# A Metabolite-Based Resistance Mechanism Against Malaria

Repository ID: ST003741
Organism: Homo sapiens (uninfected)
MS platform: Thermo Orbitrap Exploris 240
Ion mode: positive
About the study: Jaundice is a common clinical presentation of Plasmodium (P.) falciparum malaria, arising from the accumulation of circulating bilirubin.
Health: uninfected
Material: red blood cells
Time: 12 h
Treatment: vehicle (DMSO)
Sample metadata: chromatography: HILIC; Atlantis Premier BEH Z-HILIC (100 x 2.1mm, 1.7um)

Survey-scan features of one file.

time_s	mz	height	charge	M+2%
1044	847.888	1.2e5	-	-
1044	795.369	1.1e5	-	-
1044	895.762	1.0e5	-	-
1045	892.411	1.7e5	-	-
1045	688.593	1.7e5	-	-
1045	839.331	1.5e5	-	-
1045	128.070	1.0e5	-	-
1045	210.110	8.9e4	-	-
1046	798.580	1.9e5	-	-
1046	844.830	1.4e5	-	-
1046	892.762	1.3e5	-	-
1046	846.164	1.2e5	-	-
1046	798.947	1.1e5	-	-
1046	794.996	1.1e5	-	-
1047	779.609	2.0e5	-	-
1047	779.883	1.0e5	-	-
1048	896.347	1.4e5	-	-
1048	847.219	1.0e5	-	-
1048	794.052	9.1e4	-	-
1049	72.081	2.7e5	-	-
1049	139.123	2.7e5	-	-
1050	840.777	8.8e4	-	-
1050	857.768	6.8e4	-	-
1050	144.138	6.7e4	-	-
1050	494.811	6.6e4	-	-
1052	843.944	1.2e5	-	-
1052	797.842	9.4e4	-	-
1052	892.999	7.6e4	-	-
1053	184.181	2.0e5	-	-
1053	846.830	7.3e4	-	-
1054	194.117	2.8e5	-	-
1054	156.149	8.1e4	-	-
1056	145.170	6.4e4	-	-
1057	113.107	5.2e5	1	-
1058	74.096	2.7e5	-	-
1061	167.154	2.1e5	-	-
1061	157.133	1.2e5	-	-
1062	143.154	1.3e5	1	-
1062	182.165	1.1e5	-	-
1062	75.093	7.6e4	-	-
1063	116.107	1.2e5	1	-
1096	115.123	3.2e5	-	-
1097	111.091	5.3e5	-	-
1100	194.117	1.5e5	-	-
1105	111.091	5.1e5	-	-
1112	194.117	1.4e5	-	-
1118	74.098	7.8e4	-	-
1136	194.117	1.4e5	-	-
1147	194.117	1.6e5	-	-
1148	239.149	4.1e5	-	-
1159	60.044	4.6e5	-	-
1177	74.095	6.6e4	-	-
1178	75.100	3.1e5	-	-
1183	194.117	1.5e5	-	-
